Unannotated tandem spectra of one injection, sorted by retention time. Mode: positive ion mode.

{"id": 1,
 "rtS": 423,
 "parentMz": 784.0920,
 "ms2": [[124.999,0.027],[184.074,1.000],[185.075,0.042],[262.250,0.044],[578.503,0.029],[586.558,0.130],[586.578,0.052],[588.578,0.074],[599.479,0.030],[600.497,0.048],[600.512,0.030],[600.560,0.045],[601.520,0.038],[603.576,0.026],[604.538,0.045],[604.579,0.195],[642.577,0.039],[722.558,0.025],[723.483,0.078],[724.487,0.070],[724.517,0.134],[725.510,0.025],[756.546,0.034],[762.600,0.025],[765.613,0.068],[765.649,0.034],[766.621,0.614],[784.096,0.034]]}

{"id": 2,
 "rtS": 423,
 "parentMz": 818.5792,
 "ms2": [[184.073,0.140],[633.582,0.956],[677.550,0.340],[760.586,1.000],[810.611,0.012]]}

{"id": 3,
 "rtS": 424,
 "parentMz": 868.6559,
 "ms2": [[184.073,0.097],[683.596,0.409],[810.601,1.000]]}

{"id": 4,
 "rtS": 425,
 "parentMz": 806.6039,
 "ms2": [[184.073,0.037],[250.253,0.015],[262.253,0.190],[264.269,0.013],[280.263,0.029],[596.578,0.018],[608.578,0.146],[610.593,0.021],[626.588,0.481],[644.596,0.083],[748.589,0.027],[788.642,1.000]]}

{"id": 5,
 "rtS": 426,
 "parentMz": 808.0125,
 "ms2": [[184.072,0.013],[250.251,0.013],[262.253,0.167],[263.256,0.108],[280.263,0.018],[281.267,0.012],[597.581,0.018],[608.574,0.020],[609.579,0.136],[611.593,0.021],[626.586,0.060],[627.591,0.424],[645.603,0.055],[749.589,0.018],[789.644,1.000],[790.649,0.024]]}

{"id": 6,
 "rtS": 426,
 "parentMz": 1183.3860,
 "ms2": [[289.150,0.071],[588.314,0.036],[614.328,0.046],[713.403,0.032],[716.378,0.026],[803.399,0.036],[831.034,0.039],[887.578,0.050],[902.466,0.027],[937.108,0.093],[937.609,0.026],[993.649,0.095],[1014.563,0.039],[1050.193,0.100],[1087.338,0.095],[1087.678,0.033],[1120.361,0.410],[1120.698,0.161],[1123.725,0.083],[1124.224,0.027],[1139.366,0.070],[1161.636,0.030],[1173.260,0.124],[1173.765,0.037],[1177.382,0.030],[1177.718,0.111],[1178.048,0.041],[1183.386,1.000]]}

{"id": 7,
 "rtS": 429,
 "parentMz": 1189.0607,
 "ms2": [[289.149,0.055],[588.312,0.043],[614.343,0.032],[716.385,0.027],[781.499,0.035],[831.044,0.037],[887.591,0.031],[902.472,0.043],[937.112,0.048],[937.619,0.027],[993.634,0.039],[994.160,0.027],[996.559,0.029],[1050.182,0.059],[1087.341,0.101],[1120.362,0.387],[1120.698,0.143],[1123.737,0.048],[1139.358,0.036],[1173.271,0.070],[1177.388,0.039],[1177.703,0.066],[1177.736,0.043],[1178.048,0.029],[1183.386,1.000],[1183.721,0.365],[1184.048,0.036],[1189.058,0.105]]}

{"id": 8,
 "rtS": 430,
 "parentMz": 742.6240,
 "ms2": [[184.071,0.055],[250.250,0.055],[252.267,0.016],[264.268,0.200],[269.222,0.014],[282.278,0.016],[287.237,0.018],[338.273,0.014],[339.287,0.018],[340.289,0.030],[341.307,0.060],[354.315,0.010],[421.274,0.029],[532.537,0.027],[544.544,0.099],[546.555,0.033],[562.550,0.421],[580.567,0.067],[601.523,0.280],[627.534,0.239],[627.573,0.017],[683.499,0.099],[707.505,0.014],[724.608,1.000],[725.476,0.016],[725.512,0.053]]}

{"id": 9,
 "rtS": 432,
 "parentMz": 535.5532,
 "ms2": [[252.269,0.087],[253.273,0.072],[264.269,0.938],[265.272,1.000],[270.278,0.027],[271.284,0.026],[282.281,0.118],[283.283,0.128],[505.520,0.058],[517.521,0.227]]}

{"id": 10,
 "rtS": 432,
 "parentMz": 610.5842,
 "ms2": [[59.063,0.043],[252.270,0.080],[264.268,0.344],[282.279,0.049],[562.557,0.082],[574.551,0.322],[575.492,0.019],[592.566,1.000],[610.583,0.538]]}

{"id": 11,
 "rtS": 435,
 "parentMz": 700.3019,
 "ms2": [[309.251,0.186],[311.252,0.559],[311.272,0.420],[313.267,0.094],[313.282,0.280],[337.271,0.146],[339.292,0.487],[362.236,0.503],[559.513,1.000]]}

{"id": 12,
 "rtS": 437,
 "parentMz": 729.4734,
 "ms2": [[121.102,0.025],[135.117,0.029],[149.132,0.018],[247.242,0.025],[248.246,0.018],[265.253,0.050],[266.257,0.037],[292.300,0.069],[293.304,0.060],[305.284,0.058],[306.288,0.056],[308.294,0.033],[309.299,0.026],[339.289,1.000],[340.293,0.904],[390.276,0.937],[391.280,0.872],[446.302,0.018],[447.306,0.020],[462.299,0.141],[463.302,0.173],[464.314,0.039],[465.318,0.049],[570.532,0.040],[587.540,0.132],[588.542,0.929],[711.552,0.165],[727.236,0.056]]}

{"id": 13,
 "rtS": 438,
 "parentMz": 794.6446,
 "ms2": [[184.073,0.436],[262.254,0.033],[526.327,0.018],[596.577,0.039],[614.589,0.122],[653.550,1.000],[776.637,0.314],[792.059,0.019]]}

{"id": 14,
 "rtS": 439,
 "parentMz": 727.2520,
 "ms2": [[247.232,0.061],[292.305,0.050],[338.271,0.036],[339.289,1.000],[340.285,0.054],[340.297,0.043],[388.261,0.249],[389.265,0.038],[390.280,0.631],[444.283,0.082],[462.309,0.146],[586.529,0.259],[587.520,0.188],[587.560,0.255],[587.584,0.071]]}

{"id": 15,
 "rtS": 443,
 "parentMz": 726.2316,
 "ms2": [[121.099,0.040],[337.278,0.213],[339.289,1.000],[388.243,0.076],[388.264,0.394],[390.267,0.126],[390.286,0.038],[460.277,0.039],[462.303,0.191],[585.520,0.467]]}

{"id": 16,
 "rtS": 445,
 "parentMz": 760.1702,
 "ms2": [[125.000,0.029],[184.073,1.000],[185.077,0.024],[265.272,0.020],[266.275,0.018],[578.575,0.023],[579.585,0.034],[741.632,0.166],[742.640,0.024]]}

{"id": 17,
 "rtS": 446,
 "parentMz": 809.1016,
 "ms2": [[184.075,0.014],[252.266,0.016],[262.254,0.067],[264.268,0.270],[265.270,0.025],[282.282,0.025],[598.588,0.019],[610.593,0.138],[611.601,0.036],[612.626,0.022],[628.599,0.522],[629.608,0.117],[646.614,0.092],[647.612,0.021],[788.614,0.045],[790.654,1.000],[791.660,0.287],[809.095,0.027]]}

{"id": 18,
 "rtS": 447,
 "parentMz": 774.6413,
 "ms2": [[184.073,0.528],[185.076,0.024],[284.295,0.019],[339.291,0.031],[576.573,0.048],[594.582,0.617],[605.550,0.029],[612.592,1.000],[633.569,0.064]]}

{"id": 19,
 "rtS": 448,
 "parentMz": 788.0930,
 "ms2": [[86.098,0.021],[125.000,0.059],[166.062,0.012],[184.073,1.000],[504.345,0.022],[506.360,0.014],[524.371,0.054],[605.551,0.021],[769.639,0.016],[786.103,0.182]]}

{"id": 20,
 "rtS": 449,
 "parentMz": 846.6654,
 "ms2": [[184.073,0.102],[661.612,0.185],[788.618,1.000],[846.660,0.329]]}

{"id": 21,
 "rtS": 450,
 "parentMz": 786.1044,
 "ms2": [[86.097,0.011],[125.001,0.029],[184.073,1.000],[185.077,0.025],[262.252,0.010],[263.257,0.011],[264.269,0.041],[576.571,0.018],[588.572,0.089],[590.588,0.012],[603.583,0.010],[605.601,0.035],[606.583,0.133],[623.615,0.014],[624.589,0.016],[767.646,0.099],[768.631,0.491]]}

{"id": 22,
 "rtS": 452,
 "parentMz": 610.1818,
 "ms2": [[147.065,0.024],[221.086,0.079],[250.964,0.009],[262.258,0.039],[264.266,0.099],[267.001,0.094],[281.052,0.081],[311.254,0.061],[313.278,0.028],[326.962,0.019],[337.271,0.015],[337.286,0.009],[339.285,0.087],[339.309,0.007],[341.013,0.005],[355.071,0.515],[371.092,0.014],[400.984,0.047],[415.034,0.041],[489.059,0.022],[575.492,0.090],[575.516,0.120],[593.502,0.017],[610.181,1.000]]}

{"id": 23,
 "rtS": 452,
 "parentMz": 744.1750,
 "ms2": [[123.115,0.037],[175.150,0.044],[184.075,0.714],[339.279,0.317],[339.305,0.041],[340.296,0.355],[353.296,0.313],[354.307,0.282],[390.270,0.066],[391.282,0.154],[404.285,0.134],[404.306,0.045],[405.290,0.089],[405.308,0.201],[602.553,0.314],[603.523,1.000],[603.545,0.583],[603.570,0.296],[726.598,0.210]]}

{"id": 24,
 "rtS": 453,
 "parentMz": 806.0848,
 "ms2": [[184.073,1.000],[390.281,0.061],[392.293,0.254],[393.299,0.255],[413.305,0.507],[414.309,0.575],[415.314,0.150],[416.318,0.062],[606.551,0.062],[664.558,0.104],[664.580,0.179],[665.573,0.200],[665.611,0.068],[747.603,0.085],[747.627,0.061],[787.583,0.088],[788.640,0.095]]}

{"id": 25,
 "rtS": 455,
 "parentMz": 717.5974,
 "ms2": [[121.100,0.015],[135.117,0.015],[184.073,0.015],[265.254,0.021],[280.299,0.038],[281.303,0.024],[293.285,0.044],[294.289,0.054],[308.299,0.017],[325.273,0.192],[326.276,0.185],[339.290,0.923],[340.293,1.000],[378.277,0.519],[379.280,0.485],[392.293,0.093],[393.295,0.094],[449.289,0.019],[452.313,0.017],[453.313,0.015],[462.299,0.058],[463.300,0.077],[575.541,0.053],[576.542,0.620],[699.553,0.090],[715.272,0.019]]}

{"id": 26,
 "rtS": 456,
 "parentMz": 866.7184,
 "ms2": [[59.063,0.013],[184.073,0.049],[185.076,0.010],[186.075,0.005],[262.047,0.014],[262.253,0.007],[264.267,0.009],[610.590,0.009],[628.604,0.047],[646.611,0.010],[681.580,0.097],[779.573,0.010],[790.655,0.138],[808.592,0.005],[808.661,0.038],[863.931,0.005],[866.714,1.000]]}

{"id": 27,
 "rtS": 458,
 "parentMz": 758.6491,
 "ms2": [[184.072,0.113],[266.285,0.017],[284.294,0.045],[302.305,0.015],[312.328,0.022],[560.579,0.029],[578.586,0.544],[596.597,1.000],[740.634,0.027],[758.642,0.870]]}

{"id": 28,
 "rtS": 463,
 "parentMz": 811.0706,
 "ms2": [[184.073,0.031],[264.268,0.017],[266.283,0.023],[284.294,0.050],[302.305,0.017],[612.607,0.049],[627.538,0.010],[630.620,0.783],[631.620,0.033],[648.630,1.000],[649.635,0.062],[792.671,0.068]]}

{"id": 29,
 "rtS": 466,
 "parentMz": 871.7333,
 "ms2": [[184.072,0.142],[646.618,0.025],[685.608,0.012],[686.614,0.115],[730.571,0.021],[788.628,0.039],[808.666,0.087],[813.683,1.000],[826.673,0.018],[871.730,0.381]]}

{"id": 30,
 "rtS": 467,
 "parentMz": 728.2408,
 "ms2": [[292.298,0.026],[307.314,0.013],[337.280,0.039],[339.289,1.000],[390.276,0.446],[392.288,0.048],[446.305,0.016],[462.296,0.086],[464.306,0.080],[569.522,0.024],[587.538,0.301],[710.553,0.051],[710.583,0.013]]}

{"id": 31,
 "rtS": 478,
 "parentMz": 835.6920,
 "ms2": [[652.599,0.549],[776.591,1.000],[832.993,0.034]]}

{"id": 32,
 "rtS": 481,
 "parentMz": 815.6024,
 "ms2": [[86.097,0.024],[124.999,0.064],[184.073,1.000],[184.961,0.024],[185.075,0.135],[186.077,0.052],[264.268,0.049],[265.272,0.030],[605.606,0.031],[616.601,0.036],[617.606,0.181],[619.621,0.019],[632.635,0.024],[634.614,0.045],[635.617,0.224],[653.628,0.038],[797.672,0.745],[813.097,0.161]]}

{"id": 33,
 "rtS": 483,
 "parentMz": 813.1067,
 "ms2": [[184.074,0.183],[262.253,0.028],[263.257,0.025],[264.261,0.010],[266.284,0.025],[284.295,0.060],[302.303,0.026],[366.373,0.010],[614.619,0.056],[630.619,0.015],[631.621,0.023],[632.634,0.775],[633.638,0.075],[650.645,1.000],[651.650,0.137],[794.680,0.249],[795.685,0.031]]}

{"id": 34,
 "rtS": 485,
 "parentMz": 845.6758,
 "ms2": [[184.073,0.080],[185.076,0.023],[186.078,0.016],[625.630,0.011],[630.620,0.008],[648.627,0.098],[659.595,0.008],[660.601,0.057],[666.639,0.213],[787.672,0.026],[810.684,0.012],[828.693,0.251],[845.676,1.000]]}

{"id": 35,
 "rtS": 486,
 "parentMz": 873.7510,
 "ms2": [[184.072,0.137],[687.626,0.033],[688.631,0.416],[815.702,1.000],[816.649,0.016]]}

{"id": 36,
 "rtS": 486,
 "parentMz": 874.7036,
 "ms2": [[184.073,0.085],[689.644,0.272],[816.649,1.000]]}

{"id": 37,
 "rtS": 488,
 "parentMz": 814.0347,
 "ms2": [[86.097,0.018],[124.999,0.044],[184.073,1.000],[284.294,0.023],[285.297,0.014],[615.626,0.023],[632.632,0.092],[633.637,0.469],[650.643,0.138],[651.647,0.791],[795.677,0.140],[811.086,0.054]]}

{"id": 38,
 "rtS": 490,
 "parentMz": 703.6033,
 "ms2": [[59.062,0.214],[184.075,1.000],[265.258,0.083],[313.268,0.134],[313.294,0.158],[314.270,0.181],[314.289,0.057],[339.288,0.896],[340.295,0.966],[364.257,0.396],[365.262,0.338],[390.271,0.088],[390.284,0.050],[391.278,0.189],[392.287,0.202],[419.263,0.078],[420.258,0.235],[562.528,0.761],[605.533,0.314],[686.534,0.134]]}

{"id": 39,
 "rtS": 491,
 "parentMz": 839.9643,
 "ms2": [[146.981,0.060],[184.073,0.723],[634.586,0.142],[655.560,0.055],[656.563,0.540],[658.645,0.085],[659.649,0.567],[676.656,0.131],[677.663,0.914],[779.558,0.057],[780.560,1.000],[821.701,0.091]]}

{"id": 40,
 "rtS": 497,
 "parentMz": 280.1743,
 "ms2": [[93.033,0.012],[121.028,0.046],[122.031,0.038],[149.023,1.000],[150.027,0.990],[205.087,0.069],[206.090,0.173]]}

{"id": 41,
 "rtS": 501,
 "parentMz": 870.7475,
 "ms2": [[59.063,0.031],[184.073,0.059],[185.076,0.014],[264.268,0.028],[614.622,0.032],[632.633,0.132],[650.638,0.025],[685.611,0.007],[794.686,0.315],[812.696,0.099],[867.965,0.018],[870.738,1.000]]}

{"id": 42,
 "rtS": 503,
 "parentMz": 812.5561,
 "ms2": [[252.270,0.038],[264.269,0.132],[282.280,0.050],[368.391,0.029],[444.333,0.015],[602.625,0.066],[614.624,0.242],[616.640,0.072],[630.618,0.011],[632.635,0.518],[650.646,0.150],[792.155,0.023],[794.688,1.000],[795.872,0.013],[796.316,0.018],[796.539,0.039],[796.963,0.020],[810.106,0.017]]}

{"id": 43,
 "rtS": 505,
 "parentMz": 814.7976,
 "ms2": [[184.073,0.076],[185.076,0.010],[252.269,0.012],[253.272,0.011],[264.268,0.113],[265.272,0.109],[266.275,0.042],[282.278,0.017],[283.282,0.016],[604.631,0.022],[614.620,0.025],[615.625,0.053],[616.630,0.144],[618.646,0.024],[632.634,0.075],[633.638,0.160],[634.641,0.421],[651.645,0.026],[652.655,0.089],[673.612,0.011],[794.152,0.012],[794.684,0.026],[795.687,0.029],[796.691,1.000]]}

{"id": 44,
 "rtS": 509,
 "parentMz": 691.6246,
 "ms2": [[203.178,0.015],[217.194,0.020],[297.258,0.039],[298.260,0.042],[301.141,0.048],[315.268,0.101],[316.272,0.094],[341.305,0.346],[342.308,0.325],[389.306,0.210],[390.308,0.288],[413.266,0.171],[576.508,0.039],[655.560,0.010],[656.569,0.582],[673.582,0.022],[674.581,1.000],[689.408,0.012]]}

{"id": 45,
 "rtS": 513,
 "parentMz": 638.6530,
 "ms2": [[59.064,0.099],[133.098,0.019],[163.146,0.021],[283.263,0.056],[337.275,0.107],[339.292,0.115],[341.306,0.161],[509.185,0.084],[603.525,0.041],[603.549,0.159],[620.588,0.103],[620.621,0.186],[621.312,0.339],[621.546,0.145],[638.659,1.000]]}

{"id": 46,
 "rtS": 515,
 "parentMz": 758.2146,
 "ms2": [[147.066,0.023],[184.071,0.052],[221.076,0.018],[221.087,0.016],[281.050,0.100],[282.276,0.006],[283.279,0.009],[295.110,0.012],[339.288,0.061],[341.014,0.073],[355.060,0.015],[355.083,0.015],[361.266,0.010],[367.312,0.017],[367.330,0.010],[369.317,0.007],[392.279,0.014],[392.307,0.014],[395.346,0.018],[400.997,0.011],[415.040,0.056],[420.310,0.011],[420.334,0.024],[429.095,0.059],[503.107,0.094],[617.578,0.043],[617.604,0.026],[758.219,1.000]]}

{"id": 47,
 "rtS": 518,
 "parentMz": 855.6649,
 "ms2": [[184.072,0.085],[661.620,0.013],[683.589,0.037],[712.641,0.007],[713.645,0.051],[714.645,0.626],[796.599,0.010],[807.587,0.062],[844.678,0.577],[845.686,0.035],[855.670,1.000]]}

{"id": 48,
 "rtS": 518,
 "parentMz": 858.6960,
 "ms2": [[184.073,0.049],[185.077,0.011],[311.259,0.009],[339.289,0.196],[397.367,0.225],[423.382,0.006],[425.402,0.016],[659.661,0.006],[660.656,0.015],[661.612,0.469],[673.623,0.012],[678.667,0.030],[679.618,0.183],[696.682,0.026],[840.720,0.063],[841.669,0.013],[841.709,0.006],[850.700,0.006],[858.694,1.000]]}

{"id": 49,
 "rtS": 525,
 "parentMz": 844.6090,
 "ms2": [[125.000,0.069],[184.073,1.000],[580.434,0.064],[841.985,0.272]]}

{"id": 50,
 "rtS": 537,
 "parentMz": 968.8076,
 "ms2": [[184.072,0.040],[282.278,1.000],[310.308,0.116],[502.330,0.052],[561.523,0.044],[563.553,0.042],[589.550,0.556],[590.434,0.051],[600.296,0.106],[700.530,0.223],[785.623,0.052],[785.651,0.060],[849.568,0.057],[870.692,0.061],[908.636,0.228],[909.595,0.046],[909.632,0.157],[909.693,0.145],[910.677,0.093],[910.718,0.362],[950.742,0.041]]}

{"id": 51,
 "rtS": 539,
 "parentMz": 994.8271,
 "ms2": [[137.069,0.044],[307.301,0.053],[308.294,1.000],[310.308,0.182],[571.544,0.019],[587.518,0.019],[587.543,0.087],[588.542,0.062],[589.556,0.622],[726.534,0.157],[728.552,0.050],[884.711,0.031],[936.711,0.052],[950.654,0.042],[976.821,0.029],[991.578,0.032]]}

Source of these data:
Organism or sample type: Mus musculus
Sample: strain: C57BL/6; treatment: high-fat diet, diet reversed to control; material: sciatic nerve; time: 24 weeks of age
Project: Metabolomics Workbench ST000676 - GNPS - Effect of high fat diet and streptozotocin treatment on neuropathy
